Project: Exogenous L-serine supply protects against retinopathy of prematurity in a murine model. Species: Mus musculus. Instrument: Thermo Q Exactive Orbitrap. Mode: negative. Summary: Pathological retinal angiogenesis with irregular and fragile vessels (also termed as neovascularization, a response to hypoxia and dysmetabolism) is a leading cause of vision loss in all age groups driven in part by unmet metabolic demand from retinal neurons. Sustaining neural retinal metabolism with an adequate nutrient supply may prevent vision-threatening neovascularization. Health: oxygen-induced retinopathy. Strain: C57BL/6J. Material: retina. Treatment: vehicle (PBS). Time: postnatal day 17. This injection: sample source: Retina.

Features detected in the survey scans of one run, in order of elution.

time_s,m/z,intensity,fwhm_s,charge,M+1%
628,174.0795,1.1e5,10,1,18
628,350.0717,5.1e4,7,-,-
628,302.0539,3.7e4,9,-,-
628,131.0349,2.8e4,9,-,-
628,236.0139,2.0e4,14,-,-
629,393.0515,2.9e4,10,-,-
629,229.9970,2.1e4,11,-,-
629,337.0763,1.4e4,9,-,-
631,175.0367,1.0e5,10,-,-
631,568.0991,4.0e4,7,-,-
631,387.0436,3.1e4,7,-,-
631,71.0125,3.1e4,8,-,-
631,138.0216,2.1e4,13,-,-
631,262.9723,2.1e4,10,-,-
631,562.0826,1.9e4,6,-,-
631,69.9166,1.4e4,7,-,-
631,100.6798,1.4e4,10,-,-
631,88.4885,1.3e4,10,-,-
631,134.0417,1.2e4,14,-,-
631,353.9521,1.2e4,11,-,-
631,115.5764,1.2e4,7,-,-
631,96.0078,1.1e4,12,-,-
631,514.2465,1.1e4,20,-,-
632,130.0223,2.0e4,10,-,-
632,78.3842,1.6e4,10,-,-
632,221.9140,1.4e4,10,-,-
632,500.2308,1.4e4,15,-,-
632,157.3124,1.2e4,10,-,-
632,84.7068,1.2e4,13,-,-
634,174.0821,1.0e5,10,1,19
634,382.0994,9.5e4,10,1,17
634,187.1074,2.7e4,15,-,-
634,211.9953,2.4e4,10,-,-
634,415.0332,1.3e4,9,-,-
634,78.3847,1.3e4,8,-,-
636,286.0591,7.8e4,9,1,8
636,194.9955,3.5e4,9,-,-
636,272.8820,1.2e4,23,-,-
638,172.9566,1.1e5,8,-,-
638,154.9459,6.2e4,8,-,-
638,194.9385,1.5e4,7,-,-
638,166.0168,1.2e4,12,-,-
638,650.0368,1.2e4,10,-,-
638,96.9588,1.2e4,13,-,-
639,628.0551,8.3e4,16,1,18
639,314.0177,4.4e4,8,-,-
639,189.0026,3.5e4,23,-,-
639,240.0171,3.3e4,5,-,-
639,73.0282,2.6e4,8,-,-
639,131.0447,1.7e4,8,-,-
639,207.0132,1.5e4,8,-,-
639,684.0500,1.2e4,14,-,-
640,182.0114,7.6e4,5,-,-
640,205.9937,3.8e4,10,-,-
640,303.0341,3.7e4,16,2,27
642,145.0506,2.0e4,13,-,-
642,164.9850,1.7e4,8,-,-
642,143.9142,1.6e4,12,-,-
642,486.2153,1.2e4,22,-,-
643,261.0274,5.3e4,9,-,-
643,71.0126,3.3e4,10,-,-
643,176.0459,2.5e4,9,-,-
643,217.8345,2.0e4,82,-,-
643,324.0926,1.7e4,9,-,-
644,134.0458,1.5e4,25,-,-
644,84.7063,1.3e4,22,-,-
644,177.0468,1.2e4,8,-,-
644,130.0225,1.2e4,8,-,-
645,559.0667,3.3e4,16,-,-
645,371.0696,3.1e4,8,-,-
645,84.7073,1.5e4,27,-,-
647,366.0663,1.6e4,11,-,-
648,215.8363,4.8e4,81,-,-
648,205.0704,1.4e4,20,-,-
648,214.9675,1.3e4,6,-,-
650,167.9958,9.2e4,8,-,-
650,316.0331,5.2e4,15,-,-
650,103.0387,3.6e4,11,-,-
650,425.0367,3.2e4,7,-,-
650,423.0212,1.9e4,7,-,-
650,306.9387,1.8e4,7,-,-
651,75.0075,3.0e4,27,-,-
651,198.8636,2.6e4,50,-,-
651,397.0783,2.6e4,8,-,-
651,427.0522,1.6e4,16,-,-
651,79.9560,1.5e4,7,-,-
651,228.9952,1.5e4,7,-,-
651,407.0261,1.3e4,7,-,-
652,196.9928,7.5e4,5,-,-
652,282.0832,4.6e4,5,-,-
652,221.7991,3.5e4,5,-,-
652,223.7970,3.1e4,5,-,-
652,224.8022,2.8e4,7,-,-
652,215.9451,2.4e4,7,-,-
652,221.0294,2.4e4,7,-,-
652,265.1468,2.1e4,9,-,-
652,225.7948,1.9e4,8,-,-
652,178.9824,1.3e4,7,-,-
653,353.0583,3.8e4,25,-,-
653,83.0126,2.9e4,18,-,-
653,399.0938,2.2e4,11,-,-
653,239.9605,1.3e4,7,-,-
653,409.0417,1.2e4,14,-,-
655,241.0106,3.1e4,8,-,-
655,136.0059,3.0e4,7,-,-
655,152.9790,2.8e4,18,-,-
655,228.9432,1.9e4,20,-,-
655,164.0372,1.7e4,18,-,-
656,401.0559,6.3e4,14,1,12
656,130.0212,4.5e4,24,-,-
656,256.9895,4.1e4,27,-,-
656,328.0572,1.5e4,19,-,-
658,71.0126,6.3e4,19,-,-
658,419.0665,4.5e4,15,1,14
658,383.0455,3.3e4,16,1,17
658,207.8286,1.6e4,67,-,-
658,272.0877,1.4e4,19,-,-
658,223.0446,1.3e4,12,-,-
658,130.9971,1.3e4,18,-,-
659,199.9678,3.2e4,10,-,-
660,99.0074,9.9e4,23,-,-
660,161.0076,1.4e4,12,-,-
660,562.0344,1.3e4,14,-,-
662,147.0602,2.1e4,24,-,-
662,481.0488,1.6e4,13,-,-
662,124.0502,1.4e4,16,-,-
662,344.1086,1.2e4,12,-,-
663,121.0393,3.6e4,28,-,-
663,108.0189,1.6e4,16,-,-
664,91.0289,4.8e4,28,-,-
664,121.0505,4.1e4,19,-,-
664,323.0273,4.1e4,15,1,11
664,195.9906,2.5e4,7,-,-
664,152.0007,1.9e4,7,-,-
664,95.0238,1.4e4,19,-,-
664,684.0827,1.2e4,14,-,-
666,118.0397,2.7e4,19,-,-
666,90.0085,2.6e4,22,-,-
666,81.0445,2.4e4,19,-,-
666,267.0712,1.5e4,13,-,-
666,190.0720,1.3e4,16,-,-
666,251.0023,1.2e4,15,-,-
667,141.0655,8.9e4,9,1,6
667,126.9036,4.7e4,12,-,-
667,186.0770,2.7e4,20,-,-
667,82.0398,2.3e4,19,-,-
667,147.0661,1.9e4,19,-,-
667,146.9967,1.7e4,8,-,-
667,198.0771,1.4e4,16,-,-
667,177.0767,1.3e4,19,-,-
667,202.0721,1.3e4,15,-,-
667,147.0613,1.3e4,12,-,-
667,146.0708,1.2e4,16,-,-
668,154.9458,1.0e5,8,-,-
668,90.9701,4.4e4,121,-,-
668,133.0128,3.8e4,18,-,-
668,117.9273,1.8e4,11,-,-
668,232.9233,1.8e4,5,-,-
668,177.0388,1.6e4,26,-,-
668,194.9384,1.6e4,12,-,-
668,94.9628,1.6e4,12,-,-
668,228.9952,1.6e4,5,-,-
668,195.9044,1.4e4,8,-,-
668,174.9533,1.2e4,7,-,-
670,92.0241,3.1e4,25,-,-
670,130.0397,3.0e4,19,-,-
670,188.9611,2.9e4,7,-,-
670,110.0346,2.4e4,19,-,-
670,168.9797,2.4e4,8,-,-
670,259.0212,1.8e4,12,-,-
670,162.0658,1.7e4,20,-,-
670,189.0768,1.6e4,19,-,-
670,199.0709,1.5e4,8,-,-
670,107.0237,1.3e4,15,-,-
671,109.0394,1.0e5,20,-,-
671,300.0477,4.5e4,17,-,-
671,163.0611,4.3e4,16,-,-
671,122.0345,3.5e4,15,-,-
671,136.0501,3.3e4,15,-,-
671,157.0504,3.1e4,15,-,-
671,134.0345,2.4e4,19,-,-
671,159.0661,2.3e4,15,-,-
671,150.0657,2.0e4,19,-,-
671,175.0611,2.0e4,14,-,-
671,123.0550,1.8e4,18,-,-
671,149.0454,1.8e4,15,-,-
671,94.9961,1.7e4,12,-,-
671,364.0906,1.6e4,5,-,-
671,239.0330,1.3e4,8,-,-
672,110.9839,9.2e4,17,-,-
677,126.0269,5.5e4,22,-,-
677,254.0328,5.0e4,16,-,-
677,81.9602,4.3e4,6,-,-
677,115.5774,2.0e4,8,-,-
678,146.0757,1.1e5,17,-,-
678,78.3836,7.8e4,10,-,-
678,88.4877,5.6e4,8,-,-
678,100.6797,4.9e4,8,-,-
678,574.9460,4.6e4,12,-,-
678,157.3114,4.2e4,15,-,-
